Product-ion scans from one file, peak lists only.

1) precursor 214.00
43.000	9
66.000	10
79.000	100
89.000	12
100.000	5
133.000	9
164.000	62
